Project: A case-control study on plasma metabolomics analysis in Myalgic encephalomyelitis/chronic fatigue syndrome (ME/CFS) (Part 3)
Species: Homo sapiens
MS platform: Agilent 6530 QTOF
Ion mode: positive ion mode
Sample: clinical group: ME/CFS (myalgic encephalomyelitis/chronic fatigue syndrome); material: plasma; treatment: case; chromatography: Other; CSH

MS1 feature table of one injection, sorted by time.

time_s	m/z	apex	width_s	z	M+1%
272	570.442	3.0e3	6	-	-
272	199.174	2.5e3	10	-	-
272	140.076	2.3e3	3	-	-
272	565.440	2.3e3	4	-	-
273	440.215	3.7e3	6	-	-
273	429.372	3.0e3	22	-	-
273	352.250	2.9e3	13	-	-
273	302.147	2.8e3	8	-	-
273	250.989	2.5e3	9	-	-
273	275.276	3.5e3	9	-	-
273	480.393	2.6e3	8	-	-
274	236.167	7.1e3	16	-	-
274	165.110	3.3e3	6	-	-
274	591.439	2.5e3	6	-	-
274	634.507	5.3e3	7	1	49
274	300.287	4.8e3	61	-	-
274	1282.362	3.3e3	3	-	-
274	206.089	3.2e3	12	-	-
274	881.555	2.2e3	5	-	-
275	564.427	6.9e3	5	1	39
275	135.083	6.7e3	122	-	-
275	783.559	6.4e3	3	-	-
275	905.417	5.9e3	5	1	43
275	715.574	5.5e3	6	1	59
275	802.535	5.0e3	4	1	49
275	648.524	4.6e3	7	1	49
275	1282.371	3.2e3	8	1	82
275	606.974	3.0e3	49	-	-
275	242.227	2.9e3	5	-	-
275	144.981	2.4e3	9	-	-
275	252.226	2.3e3	16	-	-
275	719.566	5.5e3	6	1	54
275	850.249	3.4e3	4	-	-
275	413.262	3.1e3	3	-	-
275	828.550	3.0e3	5	-	-
275	199.178	2.3e3	4	-	-
276	267.255	6.0e3	52	-	-
276	436.327	2.8e3	9	-	-
277	809.575	4.3e3	8	-	-
277	258.098	3.8e3	6	-	-
277	931.432	3.6e3	6	-	-
277	851.248	3.0e3	4	-	-
277	852.248	3.0e3	4	1	48
278	881.420	3.5e3	11	1	69
278	1258.358	2.9e3	9	1	73
278	718.564	2.8e3	7	-	-
278	214.093	2.4e3	7	-	-
278	440.216	3.7e3	6	-	-
279	513.506	9.7e3	12	-	-
279	445.370	2.9e3	5	-	-
279	218.125	2.7e3	8	-	-
279	1024.681	2.5e3	3	-	-
279	779.556	2.3e3	9	-	-
279	219.206	3.0e3	17	-	-
279	888.528	2.9e3	5	1	85
279	719.558	2.7e3	3	-	-
279	717.584	2.7e3	5	-	-
279	136.066	2.6e3	5	-	-
279	302.151	2.4e3	4	-	-
279	140.904	2.3e3	12	-	-
279	139.056	2.3e3	3	-	-
280	228.105	3.9e3	15	-	-
280	545.929	3.1e3	24	-	-
280	883.574	3.0e3	4	-	-
280	911.431	2.5e3	4	-	-
280	214.087	2.5e3	4	-	-
280	430.375	2.3e3	10	-	-
280	907.435	8.6e3	4	1	61
280	862.509	5.0e3	6	1	54
280	178.121	4.2e3	10	-	-
280	427.377	3.6e3	3	-	-
280	612.554	3.5e3	7	-	-
280	778.547	3.1e3	17	-	-
280	614.421	3.1e3	4	-	-
280	1046.531	2.3e3	2	-	-
280	634.512	2.3e3	3	-	-
281	1284.380	8.1e3	5	1	77
281	165.113	3.9e3	18	-	-
281	166.099	3.7e3	6	-	-
281	200.072	3.6e3	9	-	-
281	920.463	2.5e3	5	-	-
281	965.397	2.5e3	5	-	-
281	427.373	4.0e3	8	-	-
281	302.144	2.9e3	4	-	-
281	528.494	2.9e3	10	-	-
281	428.372	2.4e3	6	-	-
282	150.027	2.5e3	9	-	-
282	275.275	4.3e3	4	-	-
282	540.492	3.4e3	7	-	-
282	788.620	3.4e3	6	-	-
283	242.121	4.2e3	16	-	-
283	551.930	4.0e3	8	-	-
283	514.495	3.9e3	7	-	-
283	214.089	2.9e3	3	-	-
283	828.441	8.2e3	5	1	55
283	840.621	6.8e3	3	1	61
283	888.399	4.3e3	3	-	-
283	886.403	3.8e3	3	-	-
283	151.096	3.3e3	6	-	-
283	162.120	2.5e3	10	-	-
284	809.542	7.2e3	3	-	-
284	1205.388	6.1e3	5	1	79
284	835.585	4.6e3	4	-	-
284	614.410	4.5e3	18	1	63
284	1208.384	3.0e3	5	-	-
284	789.625	2.4e3	5	-	-
284	323.198	2.3e3	9	-	-
284	814.596	2.3e3	5	-	-
284	899.436	2.2e3	7	-	-
284	1017.837	3.2e3	8	1	73
284	936.491	3.1e3	4	2	95
284	1564.119	3.0e3	4	-	-
284	381.288	2.9e3	4	-	-
285	841.475	4.1e3	6	-	-
285	283.263	2.9e3	7	-	-
285	762.626	2.6e3	4	-	-
285	1485.132	9.7e3	5	1	90
285	1459.115	6.0e3	4	1	84
285	802.606	3.6e3	5	-	-
285	352.257	3.6e3	3	-	-
285	1488.113	3.3e3	4	-	-
285	1526.111	2.8e3	4	1	93
285	1077.327	2.7e3	2	-	-
285	544.921	2.4e3	22	-	-
286	747.566	4.8e3	7	-	-
286	1470.109	4.1e3	3	1	94
286	726.053	3.7e3	3	-	-
286	1428.114	4.4e3	4	1	87
286	1207.385	4.4e3	5	-	-
286	514.502	2.4e3	5	-	-
287	350.256	3.5e3	9	-	-
287	343.285	8.4e3	5	2	45
287	135.083	7.9e3	26	-	-
287	1562.110	5.6e3	3	1	69
287	146.154	5.2e3	46	-	-
287	750.559	5.0e3	15	-	-
287	923.652	3.5e3	3	-	-
287	136.066	3.3e3	11	-	-
287	1531.096	3.3e3	2	-	-
287	1565.138	2.7e3	5	-	-
287	1637.011	2.6e3	2	-	-
288	493.406	4.3e3	11	-	-
288	1634.034	3.3e3	2	-	-
288	1574.095	2.5e3	4	-	-
288	685.564	2.3e3	4	-	-
288	508.864	4.8e3	10	-	-
288	1308.380	3.4e3	6	1	68
288	258.100	3.1e3	3	-	-
288	538.517	2.3e3	6	-	-
288	536.914	2.3e3	6	-	-
289	521.894	3.3e3	10	-	-
289	779.584	2.4e3	3	-	-
289	1410.142	2.4e3	5	-	-
289	884.605	8.9e3	4	1	71
289	1514.102	5.0e3	3	-	-
289	1693.119	4.7e3	4	1	102
289	166.100	3.3e3	16	-	-
289	544.922	3.0e3	19	-	-
290	1513.121	7.7e3	4	-	-
290	377.397	5.4e3	2	-	-
290	781.564	4.2e3	4	-	-
290	741.548	3.6e3	10	-	-
290	518.887	3.0e3	8	-	-
290	1577.128	2.9e3	4	-	-
290	1120.832	2.9e3	3	1	65
290	1638.132	2.6e3	3	1	108
290	946.463	2.3e3	4	-	-
290	125.985	2.2e3	9	-	-
290	933.436	9.0e3	5	1	58
290	791.575	4.6e3	6	-	-
290	387.371	4.5e3	5	-	-
290	989.410	3.7e3	4	-	-
290	302.147	3.4e3	7	-	-
290	1535.150	3.4e3	5	1	132
290	427.378	3.3e3	7	-	-
290	820.586	2.8e3	6	-	-
290	829.051	2.3e3	2	-	-
290	798.577	2.3e3	5	-	-
290	1013.441	2.3e3	2	-	-
291	716.563	9.2e3	4	1	49
291	912.516	4.3e3	4	-	-
291	932.475	4.0e3	7	-	-
291	338.339	3.9e3	6	-	-
291	991.405	3.8e3	4	-	-
291	715.562	2.4e3	4	-	-
291	404.387	6.1e3	4	1	41
291	738.546	4.8e3	5	1	69
291	717.565	4.3e3	6	-	-
291	698.560	3.6e3	3	-	-
291	786.575	2.5e3	2	-	-
291	831.431	2.4e3	6	-	-
291	812.544	2.3e3	4	-	-
292	194.117	9.6e3	70	-	-
292	790.572	6.9e3	5	-	-
292	386.376	6.6e3	5	-	-
292	662.519	4.1e3	4	-	-
292	140.904	2.4e3	4	-	-
292	924.023	2.3e3	2	-	-
292	914.412	2.3e3	3	1	73
292	236.166	9.6e3	9	-	-
292	661.526	7.3e3	4	-	-
292	913.573	6.1e3	3	1	58
292	728.526	4.8e3	3	-	-
292	836.571	3.7e3	2	-	-
292	742.576	3.4e3	5	-	-
292	275.278	3.3e3	5	-	-
292	592.947	3.0e3	24	1	52
292	440.221	2.8e3	8	-	-
293	854.459	8.3e3	4	-	-
293	740.553	7.9e3	6	-	-
293	755.598	6.5e3	4	-	-
293	856.458	6.2e3	5	-	-
293	464.385	5.9e3	6	1	36
293	886.538	4.0e3	3	-	-
293	854.557	3.8e3	5	-	-
293	695.149	3.2e3	3	-	-
293	440.214	2.5e3	7	-	-
293	417.369	9.5e3	3	-	-
293	493.411	3.8e3	9	-	-
293	239.149	2.8e3	9	-	-
294	880.593	4.7e3	3	1	60
294	413.266	4.1e3	10	-	-
294	503.467	3.8e3	4	-	-
294	138.907	3.0e3	4	-	-
294	167.146	2.5e3	6	-	-
294	152.050	2.4e3	9	-	-
294	228.208	6.2e3	9	-	-
294	228.103	4.2e3	5	-	-
294	267.254	4.1e3	9	-	-
294	453.226	3.8e3	8	-	-
294	283.259	2.9e3	12	-	-
294	415.352	2.8e3	2	-	-
295	205.189	4.7e3	27	-	-
295	228.107	3.9e3	11	-	-
295	1237.816	3.5e3	2	1	75
295	826.599	2.3e3	4	-	-
295	907.441	5.7e3	7	1	74
295	151.096	3.1e3	7	-	-
295	338.094	3.0e3	10	-	-
295	198.862	2.4e3	4	-	-
295	308.210	2.3e3	5	-	-
295	218.123	2.2e3	5	-	-
296	790.598	3.7e3	3	-	-
296	550.417	5.5e3	4	1	45
296	352.249	4.9e3	14	-	-
297	1284.378	6.7e3	6	1	86
297	754.538	6.5e3	4	-	-
297	1553.132	4.4e3	5	-	-
297	551.927	4.0e3	34	-	-
297	1549.130	2.9e3	3	-	-
297	1294.409	2.8e3	4	-	-
297	1641.013	2.2e3	2	-	-
297	560.948	2.2e3	9	-	-
297	1614.139	6.6e3	4	1	87
297	920.467	5.2e3	5	1	58
297	303.308	4.9e3	32	-	-
297	275.273	4.7e3	4	-	-
297	1096.831	4.6e3	5	1	76
297	889.525	4.3e3	5	-	-
297	794.586	4.0e3	3	-	-
297	1225.315	2.9e3	4	-	-
297	1398.767	2.6e3	3	2	90
297	1645.089	2.6e3	3	-	-
297	1512.144	2.4e3	4	-	-
298	805.052	6.6e3	4	-	-
298	230.139	3.9e3	5	-	-
298	1487.146	3.9e3	5	1	103
298	1406.768	3.7e3	4	2	103
298	518.886	3.5e3	20	-	-
298	1579.103	3.5e3	3	-	-
298	1411.273	2.9e3	3	1	91
298	480.394	2.9e3	23	-	-
298	1518.121	2.6e3	3	-	-
298	1576.130	4.1e3	5	1	68
298	1195.325	3.6e3	3	2	155
298	1575.146	3.0e3	4	-	-
299	1655.112	6.6e3	4	1	52
299	1612.120	4.7e3	4	1	87
299	742.580	3.8e3	8	-	-
299	899.657	3.5e3	6	1	56
299	1304.446	3.5e3	5	1	69
299	258.099	3.5e3	3	-	-
299	1576.615	3.1e3	2	-	-
299	888.528	5.8e3	6	-	-
299	228.206	3.9e3	4	-	-
299	727.569	3.4e3	3	1	63
299	1208.843	3.0e3	3	-	-
299	1411.778	2.9e3	4	2	92
299	1602.134	2.6e3	3	1	75
299	512.499	2.6e3	3	-	-
300	283.262	2.6e3	4	-	-
300	167.151	2.5e3	5	-	-
300	846.541	2.4e3	4	-	-
300	1595.141	2.3e3	7	-	-
300	1654.111	5.7e3	4	-	-
300	866.632	4.0e3	4	1	82
300	722.545	3.4e3	5	-	-
300	214.088	2.8e3	4	-	-
301	812.562	7.9e3	9	-	-
301	728.562	2.8e3	4	-	-
301	700.572	8.7e3	5	1	47
301	1631.111	7.7e3	6	1	65
301	754.566	6.1e3	6	-	-
301	350.253	4.7e3	3	-	-
301	1665.001	4.5e3	2	1	85
301	822.582	4.2e3	3	-	-
301	1184.333	4.0e3	5	1	101
301	793.052	3.9e3	3	-	-
301	521.889	3.2e3	13	-	-
301	896.465	3.0e3	3	-	-
301	153.138	3.0e3	4	-	-
301	744.567	2.7e3	7	-	-
301	1172.832	2.7e3	3	-	-
302	1589.126	7.5e3	10	-	-
302	1490.117	6.9e3	5	1	109
302	524.881	5.0e3	16	-	-
302	508.864	4.6e3	12	-	-
302	1463.143	3.7e3	4	1	67
302	1579.133	3.6e3	3	-	-
302	1552.617	3.3e3	6	2	112
302	1171.328	3.3e3	3	-	-
302	802.591	3.2e3	4	-	-
302	1563.611	2.9e3	5	-	-
302	806.055	2.5e3	4	-	-
302	1513.152	2.4e3	5	-	-
302	242.118	2.8e3	6	-	-
303	1527.117	5.3e3	6	2	141
303	1571.125	3.3e3	5	-	-
303	1188.306	4.6e3	5	2	151
303	1647.102	3.0e3	4	1	108
303	778.556	3.0e3	5	-	-
303	494.563	2.3e3	4	-	-
304	1642.002	9.6e3	7	-	-
304	769.561	9.6e3	4	2	70
304	720.572	8.8e3	3	-	-
304	839.514	8.8e3	8	-	-
304	629.549	8.5e3	5	1	54
304	1643.999	7.8e3	7	-	-
304	1567.588	6.0e3	4	1	83
304	1281.439	5.8e3	6	-	-
304	1529.115	5.4e3	5	-	-
304	1548.122	4.5e3	6	1	92
304	768.588	4.0e3	9	-	-
304	996.503	3.7e3	5	2	93
304	778.570	3.2e3	3	-	-
304	848.539	2.9e3	6	-	-
304	1217.284	2.5e3	4	2	123
304	1368.262	2.5e3	5	-	-
304	1600.078	2.5e3	4	-	-
304	1536.073	2.4e3	3	-	-
304	1596.073	7.5e3	5	1	104
304	1478.131	4.4e3	6	1	60
304	752.881	4.0e3	5	-	-
304	842.523	2.3e3	3	-	-
304	889.684	2.2e3	5	1	78
305	764.559	3.9e3	5	-	-
305	1376.274	3.2e3	9	2	83
305	242.123	2.8e3	9	-	-
305	796.552	9.1e3	3	-	-
305	1280.438	7.6e3	6	-	-
305	1645.003	5.2e3	7	-	-
305	1282.443	3.5e3	5	-	-
305	890.568	3.2e3	3	-	-
305	1375.274	2.8e3	6	2	137
305	1584.109	2.7e3	6	-	-
305	1596.573	2.5e3	4	1	130
305	748.044	2.4e3	8	-	-
306	739.572	8.3e3	5	-	-
306	875.659	4.7e3	7	1	53
306	997.505	3.9e3	4	-	-
306	1367.766	3.2e3	4	1	51
306	1530.104	2.4e3	5	-	-
306	548.930	2.4e3	2	-	-
306	1498.102	5.1e3	3	-	-
306	1578.138	3.8e3	14	-	-
306	1551.616	3.3e3	2	-	-
306	1547.124	3.2e3	3	-	-
306	898.467	2.9e3	4	-	-
306	1502.165	2.7e3	6	-	-
306	1622.089	2.5e3	7	-	-
306	1623.072	2.5e3	8	1	77
306	1500.105	2.4e3	3	-	-
306	1524.101	2.3e3	3	-	-
307	840.510	8.4e3	7	1	40
307	370.366	6.1e3	5	-	-
307	794.065	4.3e3	3	-	-
307	1172.332	4.2e3	4	2	120
307	896.470	3.8e3	4	-	-
307	230.139	3.7e3	6	-	-
307	275.277	3.6e3	11	-	-
307	822.571	3.4e3	7	-	-
307	1072.827	2.7e3	9	1	90
307	1185.835	2.5e3	2	-	-
307	821.586	8.7e3	10	-	-
307	690.543	4.4e3	4	1	39
307	794.050	4.1e3	3	-	-
307	730.580	3.9e3	4	-	-
307	924.268	3.5e3	4	1	86
307	1383.772	2.3e3	3	2	91
308	228.107	4.0e3	7	-	-
